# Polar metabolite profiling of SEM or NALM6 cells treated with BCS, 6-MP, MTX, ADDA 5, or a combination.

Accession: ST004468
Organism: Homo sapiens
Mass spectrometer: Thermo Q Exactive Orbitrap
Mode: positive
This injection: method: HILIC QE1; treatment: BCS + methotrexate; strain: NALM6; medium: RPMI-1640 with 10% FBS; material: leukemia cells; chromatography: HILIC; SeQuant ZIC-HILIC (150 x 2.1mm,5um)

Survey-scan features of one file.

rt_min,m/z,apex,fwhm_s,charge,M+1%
0.09,102.128,5.7e6,6,-,-
0.09,75.055,1.2e6,6,-,-
0.09,75.100,9.7e5,6,-,-
0.19,74.096,1.4e7,12,-,-
0.21,74.096,1.4e7,6,-,-
0.24,124.087,2.5e8,13,-,-
0.24,98.071,2.2e7,12,-,-
0.24,125.084,2.7e6,9,-,-
0.24,100.063,2.3e6,9,-,-
0.24,118.086,1.5e6,7,-,-
0.24,81.045,9.8e5,27,-,-
0.26,253.104,1.1e7,12,1,18
0.26,736.542,1.2e6,7,-,-
0.29,74.096,1.6e7,4,-,-
0.36,125.084,2.4e6,7,-,-
0.39,125.090,1.6e7,28,-,-
0.39,74.096,9.5e6,7,-,-
0.39,100.063,2.2e6,13,-,-
0.46,125.084,2.0e6,9,-,-
0.46,124.082,1.4e6,24,-,-
0.49,99.079,4.8e6,13,-,-
0.56,74.096,9.6e6,10,-,-
0.59,100.063,2.6e6,6,-,-
0.59,123.079,1.4e6,6,-,-
0.64,74.096,9.6e6,6,-,-
0.69,99.079,4.8e6,16,-,-
0.76,125.084,2.4e6,16,-,-
0.81,74.096,1.8e7,10,1,5
0.81,102.127,4.7e6,13,1,7
0.81,118.086,1.7e6,31,-,-
0.81,358.367,8.9e5,62,1,26
0.88,83.060,1.9e6,57,-,-
0.91,98.071,1.1e7,6,1,12
0.93,124.087,2.9e8,15,-,-
0.93,98.071,2.6e7,12,1,5
0.93,140.081,1.5e6,54,-,-
0.93,72.068,9.6e5,24,-,-
0.93,139.074,8.9e5,9,-,-
0.96,125.084,3.1e6,12,-,-
0.96,163.097,8.9e5,10,-,-
1.04,721.505,1.3e6,14,1,51
1.04,736.542,1.3e6,6,-,-
1.09,124.087,2.7e8,11,1,7
1.09,123.079,1.8e6,13,-,-
1.14,102.127,3.7e6,10,-,-
1.20,124.082,2.0e6,36,-,-
1.23,99.079,3.5e6,10,-,-
1.42,99.079,4.7e6,5,-,-
1.42,125.084,4.3e6,16,-,-
1.42,123.079,3.1e6,7,-,-
1.42,102.127,2.9e6,18,-,-
1.42,124.083,2.8e6,10,-,-
1.42,124.082,2.4e6,11,-,-
1.42,124.091,2.3e6,15,-,-
1.42,81.045,2.2e6,11,1,6
1.42,163.097,1.1e6,11,1,10
1.42,82.052,1.0e6,8,-,-
1.42,124.050,8.7e5,7,-,-
1.50,171.149,2.5e6,560,-,-
1.50,124.050,8.7e5,5,-,-
1.66,124.087,3.0e8,7,1,8
1.69,99.079,4.5e6,11,-,-
1.69,100.063,2.6e6,8,-,-
1.69,124.083,1.9e6,11,-,-
1.71,74.096,8.9e6,28,-,-
1.77,124.087,3.8e8,5,-,-
1.77,123.079,6.2e6,7,-,-
1.77,125.084,3.9e6,11,-,-
1.77,81.045,3.2e6,7,-,-
1.77,85.039,3.0e6,7,-,-
1.77,82.052,2.4e6,7,-,-
1.77,140.081,1.9e6,15,1,7
1.77,83.060,1.7e6,28,-,-
1.77,139.074,1.3e6,7,-,-
1.77,111.066,9.2e5,11,-,-
1.85,836.542,1.5e6,10,1,45
1.85,111.091,9.1e5,39,-,-
1.88,904.589,5.5e6,13,1,50
1.88,790.559,2.7e6,16,1,53
1.88,627.534,2.0e6,13,1,41
1.88,838.558,1.5e6,10,1,45
1.88,902.574,1.3e6,10,1,52
1.90,812.543,1.4e6,10,1,51
1.90,814.558,1.2e6,14,1,43
1.90,887.563,1.2e6,8,1,44
1.90,902.392,9.1e5,11,1,60
1.90,748.524,8.6e5,18,-,-
1.96,123.079,3.9e6,6,-,-
1.96,125.084,3.2e6,8,-,-
1.96,82.052,1.5e6,6,-,-
1.98,836.614,2.5e6,14,1,46
1.98,858.598,1.2e6,14,1,41
1.98,466.175,8.3e5,11,-,-
2.01,760.583,5.6e7,14,1,48
2.01,786.599,2.4e7,14,1,49
2.01,782.568,2.0e7,14,1,46
2.01,810.599,1.8e7,14,1,49
2.01,808.583,1.6e7,14,1,52
2.01,758.568,1.4e7,14,1,46
2.01,788.614,1.1e7,14,1,46
2.01,734.568,1.0e7,13,1,42
2.01,784.583,8.8e6,14,1,49
2.01,768.552,7.2e6,16,1,41
2.01,768.588,6.8e6,14,1,46
2.01,766.572,5.9e6,14,1,51
2.01,794.604,5.0e6,14,1,51
2.01,806.568,3.9e6,14,1,56
2.01,442.036,3.8e6,8,1,20
2.01,746.567,3.7e6,14,1,47
2.01,832.583,3.5e6,14,1,47
2.01,724.526,3.2e6,16,1,46
2.01,834.599,2.9e6,14,1,55
2.01,474.009,2.8e6,11,1,18
2.01,744.588,2.6e6,14,1,52
2.01,796.618,2.6e6,14,1,52
2.01,780.552,2.4e6,14,1,52
2.01,766.536,2.2e6,16,1,46
2.01,446.992,2.1e6,8,-,-
2.01,84.509,1.9e6,13,-,-
2.01,830.568,1.8e6,14,1,59
2.01,752.557,1.6e6,16,1,59
2.01,756.552,1.5e6,11,1,49
2.01,750.541,1.5e6,16,1,47
2.01,744.552,1.5e6,16,1,53
2.01,84.507,1.4e6,14,-,-
2.01,856.583,1.4e6,16,1,57
2.01,239.127,1.1e6,11,-,-
2.01,854.568,1.1e6,16,1,61
2.01,870.995,1.0e6,8,1,45
2.01,84.620,9.0e5,13,-,-
2.01,462.966,8.7e5,6,-,-
2.04,732.552,2.0e7,11,1,44
2.04,311.185,6.4e6,10,1,17
2.04,718.573,5.0e6,13,1,43
2.04,746.604,4.6e6,13,1,45
2.04,792.588,3.1e6,14,1,46
2.04,720.587,1.9e6,11,1,37
2.04,730.537,1.7e6,13,1,58
2.04,441.126,1.3e6,10,1,24
2.04,796.582,1.2e6,14,1,65
2.04,772.619,1.0e6,14,1,38
2.04,776.581,9.7e5,11,-,-
2.04,356.242,9.7e5,10,-,-
2.04,399.250,9.0e5,10,-,-
2.04,675.542,8.5e5,8,-,-
2.06,393.285,2.2e7,10,1,24
2.06,449.348,1.5e7,10,1,28
2.06,703.574,1.5e7,11,1,43
2.06,376.259,1.4e7,10,1,23
2.06,434.312,6.1e6,10,1,24
2.06,421.316,6.0e6,10,1,26
2.06,352.159,3.2e6,10,-,-
2.06,706.537,3.0e6,11,1,42
2.06,701.558,2.8e6,11,1,40
2.06,716.557,2.0e6,11,1,49
2.06,772.583,1.8e6,14,1,50
2.06,774.598,1.8e6,14,1,40
2.06,502.292,1.6e6,10,1,26
2.06,184.073,1.6e6,24,-,-
2.06,384.771,1.3e6,13,2,57
2.06,530.287,1.2e6,10,1,30
2.06,813.681,9.4e5,11,1,56
2.06,275.112,9.1e5,10,-,-
2.06,718.537,8.9e5,14,1,51
2.09,335.105,7.2e6,10,1,16
2.09,149.059,4.4e6,11,1,10
2.09,264.078,3.5e6,8,1,15
2.09,380.163,3.3e6,11,1,21
2.09,524.370,2.9e6,16,1,25
2.09,522.355,1.8e6,16,1,26
2.09,171.138,1.7e6,13,1,9
2.09,544.339,1.5e6,14,1,29
2.09,243.182,1.5e6,6,2,34
2.09,315.122,1.3e6,8,-,-
2.09,572.334,1.2e6,8,1,28
2.09,393.158,1.2e6,6,-,-
2.09,380.190,1.0e6,8,-,-
2.09,360.180,8.9e5,10,-,-
2.12,160.042,6.2e6,8,1,6
2.12,244.190,5.5e6,10,-,-
2.12,176.070,3.8e6,8,-,-
2.12,124.082,3.0e6,6,-,-
2.12,459.067,2.2e6,14,1,24
2.12,357.087,1.1e6,10,-,-
2.12,112.050,9.2e5,11,-,-
2.12,124.050,8.5e5,14,-,-
2.12,289.248,8.3e5,10,-,-
2.14,124.087,4.1e8,11,1,6
2.14,226.180,1.3e7,10,1,13
2.14,198.185,1.1e6,13,-,-
2.14,180.174,8.3e5,10,-,-
2.17,123.079,4.4e6,10,-,-
2.17,125.084,4.2e6,11,-,-
2.17,99.079,3.0e6,13,-,-
2.17,124.091,2.3e6,11,-,-
2.17,85.039,1.7e6,11,-,-
2.17,82.052,1.4e6,11,-,-
2.17,163.075,8.9e5,14,-,-
2.20,212.164,2.5e6,8,-,-
2.20,124.082,2.4e6,11,-,-
2.20,124.083,1.7e6,5,-,-
2.20,230.175,8.8e5,8,-,-
2.20,136.061,8.3e5,35,-,-
2.22,251.185,4.2e6,6,1,13
2.25,348.064,7.0e6,11,1,15
2.25,228.195,3.1e6,18,1,15
2.25,496.339,2.1e6,16,1,30
2.25,198.148,1.6e6,6,-,-
2.25,237.169,1.5e6,6,-,-
2.25,432.280,9.8e5,6,-,-
2.25,445.051,8.8e5,8,-,-
2.25,368.036,8.5e5,6,-,-
2.28,521.083,8.2e6,18,1,30
2.28,336.064,5.9e6,16,1,15
2.28,432.085,3.8e6,6,1,21
2.28,398.047,3.0e6,10,1,15
2.28,460.081,2.7e6,6,1,25
2.28,344.227,2.0e6,8,-,-
2.28,222.031,1.5e6,8,-,-
2.28,388.253,1.4e6,8,-,-
2.28,447.096,8.8e5,6,-,-
2.28,350.080,8.7e5,8,-,-
2.30,300.201,2.1e6,8,1,12
2.30,283.174,1.6e6,8,-,-
2.30,431.036,9.0e5,21,-,-
2.30,193.143,8.8e5,10,-,-
2.33,289.066,1.5e6,14,-,-
2.33,273.071,1.1e6,13,-,-
2.38,125.084,3.7e6,8,-,-
2.38,153.077,1.4e6,11,-,-
2.38,111.066,8.7e5,8,-,-
2.41,149.071,5.4e6,13,-,-
2.41,239.148,3.6e6,14,1,12
2.41,177.065,1.3e6,22,-,-
2.44,239.066,8.4e7,19,1,11
2.44,195.076,7.1e6,19,1,10
2.44,133.076,1.2e6,18,-,-
2.44,241.081,1.0e6,16,-,-
2.46,366.075,2.3e7,18,1,15
2.46,325.102,3.4e6,11,1,18
2.46,238.082,3.3e6,11,1,13
2.46,118.086,2.7e6,34,-,-
2.46,212.095,1.9e6,16,1,9
2.46,283.029,1.4e6,18,1,15
2.46,323.087,9.5e5,19,1,17
2.46,211.045,8.7e5,11,-,-
2.49,192.159,7.1e6,14,1,10
2.49,388.057,2.6e6,16,1,15
2.49,196.096,9.0e5,11,-,-
2.52,195.122,6.8e6,13,1,8
2.54,294.054,3.9e6,18,1,11
2.54,250.118,1.7e6,19,1,14
2.57,137.071,9.7e6,14,1,8
2.57,358.367,8.7e5,32,-,-
2.60,114.091,3.0e6,8,1,8
2.62,355.113,3.2e6,14,1,17
2.62,377.095,1.4e6,14,1,22
2.62,217.081,1.3e6,13,-,-
2.65,121.076,9.8e6,10,1,7
2.65,341.141,2.9e6,10,1,17
2.65,212.055,2.1e6,19,1,11
2.65,190.097,1.7e6,11,1,14
2.65,396.085,1.7e6,19,1,20
2.65,167.074,1.6e6,11,-,-
2.65,547.058,1.5e6,21,1,25
2.65,460.203,1.1e6,40,1,30
2.65,377.166,8.4e5,34,1,29
2.68,167.081,2.2e8,11,1,9
2.68,269.099,3.8e6,48,-,-
2.68,251.102,2.3e6,13,1,15
2.68,355.005,1.8e6,14,1,17
2.68,296.131,1.8e6,39,1,19
2.68,417.020,1.7e6,18,1,22
2.68,168.078,1.6e6,11,-,-
2.68,120.068,1.3e6,11,-,-
2.68,183.076,1.3e6,27,1,9
2.68,201.086,1.1e6,13,-,-
2.68,279.097,1.1e6,24,-,-
2.68,340.113,8.7e5,27,1,23
2.71,149.071,2.2e7,14,1,9
2.71,151.096,3.1e6,13,1,6
2.71,136.063,2.9e6,11,-,-
2.71,169.097,2.8e6,14,1,10
2.71,125.071,1.6e6,14,-,-
2.71,227.066,1.5e6,19,1,12
2.73,123.079,5.5e6,8,-,-
2.73,85.039,2.0e6,29,-,-
2.73,82.052,1.8e6,6,-,-
2.73,124.081,1.2e6,16,-,-
2.76,125.084,3.8e6,11,-,-
2.79,197.092,2.7e6,22,-,-
2.81,298.096,2.5e6,14,1,10
2.87,124.087,3.4e8,16,1,6
2.89,99.079,4.0e6,24,-,-
2.92,100.063,3.1e6,29,-,-
2.92,74.096,2.8e6,13,-,-
2.92,95.060,2.2e6,6,-,-
2.92,81.045,1.9e6,24,-,-
2.92,140.081,1.8e6,22,-,-
2.92,243.097,1.7e6,13,1,9
2.92,470.032,1.3e6,10,-,-
2.92,139.074,1.1e6,11,-,-
2.92,72.068,8.9e5,24,-,-
2.95,98.071,2.7e7,21,1,4
2.95,155.081,2.5e7,8,1,7
2.95,335.105,4.3e6,30,1,18
2.95,279.058,2.3e6,14,1,10
2.95,124.082,2.2e6,29,-,-
2.95,111.055,1.4e6,10,-,-
2.95,163.097,1.2e6,14,-,-
2.95,111.066,1.1e6,29,-,-
2.95,186.076,9.9e5,18,-,-
2.97,79.021,3.1e7,5,-,-
2.97,81.017,1.4e6,5,-,-
3.03,124.083,2.6e6,18,-,-
3.08,257.076,7.1e7,37,1,11
3.08,450.933,6.4e6,19,1,17
3.08,313.102,4.7e6,14,1,13
3.08,213.086,4.0e6,37,1,10
3.08,477.949,3.7e6,24,1,19
3.08,123.055,3.7e6,10,1,4
3.08,466.907,2.8e6,18,1,14
3.08,220.117,2.3e6,45,-,-
3.08,195.076,2.1e6,53,-,-
3.08,353.116,1.6e6,16,1,19
3.08,382.070,1.3e6,19,-,-
3.08,873.921,1.2e6,8,1,39
3.08,410.940,1.2e6,32,-,-
3.08,168.065,1.1e6,18,-,-
3.08,232.081,8.8e5,18,-,-
3.08,809.587,8.5e5,8,-,-
3.08,232.154,8.5e5,13,-,-
3.11,79.021,4.1e7,13,1,3
3.16,83.060,2.9e6,18,1,4
3.21,445.977,6.1e7,40,1,17
3.21,185.088,3.6e6,11,-,-
3.21,121.076,2.6e6,11,1,6
3.21,185.083,2.1e6,14,-,-
3.21,120.068,1.9e6,14,-,-
3.21,139.086,1.1e6,14,-,-
3.24,185.092,2.3e8,14,1,9
3.24,167.081,2.9e7,10,-,-
3.24,149.071,1.3e7,14,1,10
3.26,185.085,1.6e6,11,-,-
3.26,186.089,1.5e6,14,-,-
3.26,185.100,1.4e6,11,-,-
3.26,448.976,1.3e6,30,-,-
3.29,125.084,3.7e6,11,-,-
3.29,113.071,3.1e6,8,-,-
3.29,99.079,2.6e6,11,-,-
3.29,139.074,9.3e5,8,-,-
3.40,170.081,3.6e6,14,1,8
3.40,166.097,2.4e6,38,1,9
3.40,359.108,2.0e6,16,-,-
3.40,142.050,1.6e6,16,1,8
3.45,95.060,3.6e6,8,1,6
3.48,113.071,6.5e7,11,1,6
3.48,215.102,1.4e7,21,-,-
3.48,343.113,1.1e7,21,1,16
3.48,447.972,7.5e6,40,-,-
3.48,174.076,1.7e6,30,1,9
3.48,815.935,8.2e5,21,-,-
3.50,171.076,1.7e6,21,1,11
3.53,124.087,3.8e8,13,1,7
3.53,98.071,1.5e7,14,-,-
3.53,125.084,4.1e6,6,-,-
3.53,99.079,2.6e6,13,-,-
3.53,163.097,8.7e5,10,-,-
3.58,216.105,1.4e6,22,-,-
3.61,180.086,2.7e6,21,1,8
3.61,301.102,1.2e6,16,1,12
3.61,127.086,9.5e5,16,-,-
3.64,129.104,3.8e6,6,-,-
3.66,232.081,8.4e6,16,1,9
3.66,104.070,1.1e6,14,-,-
3.69,172.060,2.4e6,17,1,8
3.74,304.299,1.5e6,30,1,25
3.74,140.082,9.7e5,6,-,-
3.79,136.062,2.2e7,6,-,-
3.79,176.113,1.3e7,13,-,-
3.79,143.081,1.0e7,17,1,6
3.79,120.081,9.3e6,27,-,-
3.79,129.104,6.5e6,8,-,-
3.79,172.106,1.5e6,27,-,-
3.79,126.101,9.6e5,21,-,-
3.82,166.086,1.1e7,24,1,11
3.82,175.110,1.3e6,25,-,-
3.82,117.085,1.1e6,5,-,-
3.90,136.062,2.4e7,10,1,6
3.90,129.104,6.8e6,6,-,-
3.93,176.113,1.4e7,14,-,-
3.93,117.085,5.5e6,14,1,3
3.93,180.065,3.8e6,22,1,11
3.93,204.086,1.8e6,19,1,11
3.93,284.069,1.3e6,35,-,-
3.93,114.066,8.3e5,17,-,-
3.93,121.084,8.2e5,27,-,-
4.01,289.055,4.6e6,21,1,13
4.03,125.084,1.4e6,10,-,-
4.03,192.086,1.2e6,17,1,6
